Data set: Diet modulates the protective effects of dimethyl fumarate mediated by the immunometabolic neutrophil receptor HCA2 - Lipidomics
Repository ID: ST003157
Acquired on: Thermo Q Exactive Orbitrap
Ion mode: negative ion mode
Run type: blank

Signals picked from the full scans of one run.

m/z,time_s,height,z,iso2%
1240.025,1488,4.6e4,-,-
1408.734,1488,3.2e4,-,-
1391.211,1488,2.6e4,-,-
1242.022,1488,2.2e4,-,-
1128.752,1488,2.0e4,-,-
687.892,1489,5.2e4,-,-
894.844,1489,5.2e4,-,-
1250.052,1489,5.0e4,-,-
1305.112,1489,3.8e4,-,-
1466.973,1489,3.3e4,-,-
888.598,1489,3.1e4,-,-
1025.803,1489,2.9e4,-,-
1185.962,1489,2.6e4,-,-
551.785,1489,2.6e4,-,-
1410.217,1489,2.6e4,-,-
1502.335,1489,2.5e4,-,-
1446.270,1489,2.3e4,-,-
409.312,1489,2.0e4,-,-
672.411,1489,2.0e4,-,-
1221.018,1490,4.9e4,-,-
1055.786,1490,3.3e4,-,-
1044.835,1490,1.9e4,-,-
1175.792,1490,1.9e4,-,-
1278.084,1492,4.3e4,-,-
1126.758,1492,2.8e4,-,-
829.848,1492,2.6e4,-,-
974.816,1492,2.3e4,-,-
1041.306,1492,2.0e4,-,-
701.482,1492,2.0e4,-,-
1032.813,1493,4.2e4,-,-
1003.785,1493,3.4e4,-,-
1394.720,1493,2.7e4,-,-
1052.831,1493,2.5e4,-,-
1270.771,1493,2.5e4,-,-
935.799,1493,2.4e4,-,-
856.803,1493,2.4e4,-,-
992.775,1493,2.2e4,-,-
1363.182,1493,2.0e4,-,-
753.854,1495,4.2e4,-,-
566.130,1495,2.7e4,-,-
869.850,1495,2.1e4,-,-
1270.053,1495,1.9e4,-,-
806.525,1495,1.9e4,-,-
1379.177,1496,2.8e4,-,-
1530.364,1496,2.2e4,-,-
687.760,1496,2.0e4,-,-
993.807,1496,1.8e4,-,-
1474.302,1496,1.8e4,-,-
984.742,1496,1.8e4,-,-
1027.832,1497,3.6e4,-,-
1070.795,1497,3.5e4,-,-
933.826,1497,2.5e4,-,-
1215.807,1497,2.5e4,-,-
1366.979,1498,2.9e4,-,-
937.837,1498,2.5e4,-,-
1418.240,1498,2.5e4,-,-
1040.808,1498,2.3e4,-,-
265.148,1498,2.1e4,-,-
1325.115,1498,1.9e4,-,-
1071.823,1500,3.3e4,-,-
1472.736,1500,2.4e4,-,-
821.842,1501,3.7e4,-,-
1038.815,1501,3.1e4,-,-
1134.792,1501,2.6e4,-,-
723.434,1501,2.0e4,-,-
1127.787,1501,1.9e4,-,-
1184.962,1503,3.8e4,-,-
1112.739,1503,3.2e4,-,-
1296.802,1503,2.8e4,-,-
624.804,1503,2.8e4,-,-
1476.720,1503,2.6e4,-,-
498.142,1503,2.3e4,-,-
657.866,1503,2.3e4,-,-
1007.313,1503,2.2e4,-,-
283.264,1503,1.9e4,-,-
669.369,1503,1.8e4,-,-
1352.149,1504,2.9e4,-,-
957.818,1504,2.6e4,-,-
711.839,1504,2.2e4,-,-
994.771,1504,1.9e4,-,-
1340.748,1505,4.6e4,-,-
1212.993,1505,3.4e4,-,-
692.874,1505,3.2e4,-,-
752.460,1505,2.9e4,-,-
366.906,1505,2.3e4,-,-
988.792,1507,5.6e4,-,-
1164.958,1507,5.3e4,-,-
1123.774,1507,3.2e4,-,-
790.522,1507,2.7e4,-,-
695.403,1507,2.7e4,-,-
1028.791,1507,2.6e4,-,-
923.823,1507,2.6e4,-,-
865.838,1507,2.6e4,-,-
1328.731,1507,2.5e4,-,-
857.830,1507,2.5e4,-,-
374.907,1507,2.2e4,-,-
856.801,1507,2.0e4,-,-
1201.790,1508,2.5e4,-,-
854.808,1508,2.2e4,-,-
851.093,1509,3.5e4,-,-
840.872,1509,3.5e4,-,-
1435.242,1509,3.1e4,-,-
903.845,1509,2.5e4,-,-
1417.239,1509,2.5e4,-,-
628.891,1509,2.0e4,-,-
973.053,1511,5.5e4,-,-
1222.021,1511,4.6e4,-,-
1138.785,1511,3.5e4,-,-
685.866,1511,3.3e4,-,-
1099.869,1511,3.0e4,1,-
1165.961,1511,2.9e4,-,-
1095.818,1511,2.5e4,-,-
740.894,1511,2.1e4,-,-
834.909,1511,2.0e4,-,-
1133.802,1512,2.8e4,-,-
1351.146,1512,2.7e4,-,-
925.819,1512,2.6e4,-,-
756.504,1512,2.5e4,-,-
1307.115,1512,2.2e4,-,-
827.049,1512,2.2e4,-,-
882.646,1512,2.1e4,-,-
889.830,1513,2.5e4,-,-
845.588,1513,2.5e4,-,-
1005.826,1513,2.3e4,-,-
1098.806,1513,2.0e4,-,-
801.862,1513,2.0e4,-,-
1445.262,1513,1.8e4,-,-
905.065,1515,6.4e4,-,-
1150.799,1515,3.2e4,-,-
935.800,1515,2.8e4,-,-
1408.734,1515,2.7e4,-,-
1042.804,1515,2.6e4,-,-
1105.813,1515,2.3e4,-,-
869.850,1515,2.3e4,-,-
502.848,1515,2.2e4,-,-
1279.087,1515,2.1e4,-,-
1202.780,1515,2.1e4,-,-
632.925,1515,2.1e4,-,-
1965.940,1516,3.1e4,-,-
1065.997,1516,2.7e4,-,-
1206.773,1516,2.6e4,-,-
1071.775,1516,2.4e4,-,-
1544.711,1516,2.2e4,-,-
824.824,1516,2.2e4,-,-
672.411,1516,1.9e4,-,-
460.331,1516,1.8e4,-,-
571.870,1516,1.8e4,-,-
1267.053,1518,4.2e4,-,-
986.881,1518,2.5e4,-,-
799.555,1518,2.4e4,-,-
1137.787,1518,2.3e4,-,-
526.895,1518,2.1e4,-,-
1272.760,1519,4.8e4,-,-
964.825,1519,3.5e4,-,-
1071.824,1519,3.1e4,-,-
835.856,1519,2.5e4,-,-
1073.809,1519,2.1e4,-,-
1060.762,1519,2.1e4,-,-
566.902,1520,2.8e4,-,-
963.024,1520,2.2e4,-,-
692.874,1520,2.1e4,-,-
756.835,1520,1.9e4,-,-
1109.029,1520,1.9e4,-,-
966.739,1522,1.9e4,-,-
1259.755,1522,1.8e4,-,-
1326.732,1523,4.2e4,-,-
991.810,1523,3.2e4,-,-
1052.831,1523,2.5e4,-,-
1408.219,1523,2.5e4,-,-
1069.799,1523,2.4e4,-,-
702.105,1523,2.1e4,-,-
718.446,1523,1.9e4,-,-
633.114,1524,7.1e4,-,-
1249.049,1524,4.6e4,-,-
1418.764,1524,3.2e4,-,-
1337.759,1524,2.9e4,-,-
1502.334,1524,2.3e4,-,-
892.811,1524,2.1e4,-,-
1138.930,1524,2.1e4,-,-
910.677,1524,1.9e4,-,-
806.526,1524,1.7e4,-,-
778.494,1526,2.7e4,-,-
644.903,1526,2.5e4,-,-
993.804,1526,2.0e4,-,-
1012.843,1526,1.9e4,-,-
900.648,1526,1.9e4,-,-
1003.786,1526,1.8e4,-,-
634.890,1527,3.5e4,-,-
702.877,1527,1.7e4,-,-
918.891,1528,2.5e4,-,-
519.150,1528,2.3e4,-,-
823.868,1530,4.8e4,-,-
779.827,1530,3.0e4,-,-
1366.980,1530,2.8e4,-,-
685.866,1530,2.8e4,-,-
827.586,1530,2.7e4,-,-
1266.986,1530,2.6e4,-,-
728.474,1530,2.5e4,-,-
1025.807,1530,2.4e4,-,-
715.118,1530,2.4e4,-,-
1325.118,1530,2.2e4,-,-
928.680,1530,2.1e4,-,-
604.872,1530,2.0e4,-,-
1476.725,1530,1.9e4,-,-
1055.056,1530,1.8e4,-,-
488.829,1530,1.7e4,-,-
1136.786,1531,6.0e4,-,-
1418.240,1533,3.7e4,-,-
1206.771,1533,2.7e4,-,-
1202.786,1533,2.5e4,-,-
699.480,1533,2.2e4,-,-
1109.297,1533,2.1e4,-,-
1123.770,1533,2.0e4,-,-
1100.801,1534,3.4e4,-,-
1134.795,1534,3.1e4,-,-
976.848,1534,2.7e4,-,-
1231.799,1534,2.4e4,-,-
1137.790,1535,3.6e4,-,-
828.850,1535,3.4e4,-,-
1105.814,1535,2.8e4,-,-
1095.818,1535,2.8e4,-,-
1042.806,1535,2.6e4,-,-
818.554,1535,2.6e4,-,-
711.839,1535,2.3e4,-,-
502.847,1535,2.1e4,-,-
1380.178,1535,1.8e4,-,-
1037.826,1537,4.6e4,-,-
1472.734,1537,2.6e4,-,-
854.806,1537,2.3e4,-,-
761.861,1537,2.1e4,-,-
963.024,1537,2.0e4,-,-
687.760,1537,2.0e4,-,-
497.168,1537,2.0e4,-,-
766.921,1537,1.8e4,-,-
774.543,1537,1.7e4,-,-
1192.756,1538,3.2e4,-,-
1274.757,1538,2.6e4,-,-
566.130,1538,2.5e4,-,-
835.858,1538,2.4e4,-,-
768.900,1538,2.4e4,-,-
1296.806,1538,2.4e4,-,-
756.836,1538,2.2e4,-,-
888.598,1540,2.9e4,-,-
971.832,1540,2.9e4,-,-
1107.808,1540,2.8e4,-,-
1044.835,1540,2.6e4,-,-
672.861,1540,2.3e4,-,-
1157.929,1540,2.2e4,-,-
797.853,1540,2.2e4,-,-
1243.779,1540,1.7e4,-,-
1040.807,1541,2.3e4,-,-
1248.787,1541,1.8e4,-,-
1032.813,1542,3.3e4,-,-
935.799,1542,2.8e4,-,-
827.048,1542,2.6e4,-,-
915.801,1542,2.0e4,-,-
702.877,1544,2.3e4,-,-
1285.763,1544,2.2e4,-,-
808.880,1544,2.2e4,-,-
1218.785,1545,3.4e4,-,-
767.869,1545,3.3e4,-,-
634.889,1545,2.4e4,-,-
374.907,1545,2.2e4,-,-
740.895,1545,2.1e4,-,-
823.736,1545,1.9e4,-,-
946.838,1546,4.5e4,-,-
1147.818,1546,3.6e4,-,-
579.873,1546,3.3e4,-,-
1217.777,1546,2.5e4,-,-
924.788,1548,3.0e4,-,-
906.069,1548,2.1e4,-,-
1283.789,1548,1.8e4,-,-
1149.790,1549,3.9e4,-,-
855.835,1549,3.4e4,-,-
1038.815,1549,2.7e4,-,-
1194.745,1549,2.2e4,-,-
895.036,1549,2.0e4,-,-
351.135,1549,1.9e4,-,-
503.882,1550,3.2e4,-,-
1202.785,1550,2.4e4,-,-
1965.935,1550,2.3e4,-,-
379.157,1550,2.3e4,-,-
867.857,1552,5.0e4,-,-
1079.829,1552,3.5e4,-,-
771.523,1552,3.4e4,-,-
1196.738,1552,2.9e4,-,-
1052.831,1552,2.8e4,-,-
581.871,1552,2.2e4,-,-
604.873,1552,2.1e4,-,-
701.445,1552,2.1e4,-,-
566.901,1552,2.0e4,-,-
575.864,1552,1.9e4,-,-
1435.237,1553,2.3e4,-,-
704.897,1553,2.1e4,-,-
492.916,1553,2.0e4,-,-
969.839,1554,3.9e4,-,-
782.915,1554,3.2e4,-,-
1039.818,1554,3.0e4,-,-
962.830,1554,2.8e4,-,-
1250.708,1554,2.6e4,-,-
497.168,1554,2.4e4,-,-
821.499,1554,2.4e4,-,-
672.447,1554,2.4e4,-,-
1098.806,1554,2.2e4,-,-
340.204,1554,2.1e4,-,-
1328.729,1554,2.1e4,-,-
799.823,1554,2.1e4,-,-
1307.118,1554,2.0e4,-,-
867.811,1556,2.6e4,-,-
889.602,1556,2.1e4,-,-
1466.973,1557,4.9e4,-,-
1165.989,1557,4.5e4,-,-
1408.213,1557,2.7e4,-,-
723.434,1557,2.4e4,-,-
752.460,1557,2.2e4,-,-
527.872,1557,2.2e4,-,-
1190.757,1558,5.7e4,-,-
1394.721,1558,3.6e4,-,-
992.776,1558,3.0e4,-,-
1285.764,1558,2.9e4,-,-
1005.826,1558,2.5e4,-,-
657.867,1558,2.0e4,-,-
672.907,1560,3.2e4,-,-
892.812,1560,2.8e4,-,-
1866.954,1560,2.5e4,-,-
838.081,1560,2.4e4,-,-
991.811,1561,3.2e4,-,-
855.835,1561,2.9e4,-,-
770.093,1561,2.3e4,-,-
1153.777,1561,2.0e4,-,-
1134.796,1562,3.5e4,-,-
480.955,1562,2.4e4,-,-
1044.835,1562,2.3e4,-,-
729.863,1562,2.1e4,-,-
857.827,1562,1.8e4,-,-
740.849,1564,2.1e4,-,-
787.848,1565,3.6e4,-,-
714.929,1565,2.5e4,-,-
882.646,1565,2.3e4,-,-
699.479,1565,2.1e4,-,-
500.853,1566,2.6e4,-,-
797.851,1566,2.4e4,-,-
1112.740,1566,2.4e4,-,-
1325.117,1566,2.2e4,-,-
783.105,1566,2.2e4,-,-
1003.786,1566,2.0e4,-,-
1127.784,1566,1.9e4,-,-
957.817,1568,2.9e4,-,-
453.927,1568,2.9e4,-,-
707.430,1568,2.5e4,-,-
854.808,1568,2.2e4,-,-
702.106,1568,1.9e4,-,-
801.864,1568,1.9e4,-,-
1069.800,1569,2.5e4,-,-
835.857,1569,2.2e4,-,-
1228.816,1570,3.1e4,-,-
740.894,1570,2.7e4,-,-
393.172,1570,2.5e4,-,-
1260.741,1570,2.4e4,-,-
1025.804,1570,2.3e4,-,-
1123.777,1570,2.3e4,-,-
1476.723,1570,2.2e4,-,-
867.810,1570,1.9e4,-,-
1070.794,1572,2.8e4,-,-
916.854,1572,2.7e4,-,-
685.866,1572,2.4e4,-,-
1194.996,1572,2.4e4,-,-
1002.810,1573,4.2e4,-,-
850.904,1573,3.5e4,-,-
922.795,1573,3.2e4,-,-
903.844,1573,3.2e4,-,-
1065.997,1573,2.5e4,-,-
834.909,1573,1.9e4,-,-
628.891,1573,1.8e4,-,-
1030.820,1574,3.1e4,-,-
1323.115,1574,2.7e4,-,-
692.874,1574,2.7e4,-,-
690.413,1574,2.3e4,-,-
1126.757,1574,2.1e4,-,-
1250.708,1574,2.0e4,-,-
718.832,1574,1.8e4,-,-
760.862,1576,4.2e4,-,-
1109.897,1576,3.0e4,-,-
1201.788,1576,3.0e4,1,-
900.648,1576,2.9e4,-,-
1362.178,1576,2.6e4,-,-
1486.748,1576,2.3e4,-,-
842.358,1576,2.3e4,-,-
1242.023,1576,2.3e4,-,-
944.856,1576,2.2e4,-,-
566.130,1576,2.0e4,-,-
799.870,1577,5.1e4,-,-
1071.823,1577,2.7e4,-,-
1100.798,1577,2.5e4,-,-
845.589,1577,2.3e4,-,-
752.460,1577,1.9e4,-,-
974.819,1577,1.7e4,-,-
1041.040,1578,3.6e4,-,-
1417.238,1578,2.4e4,-,-
1157.928,1578,2.1e4,-,-
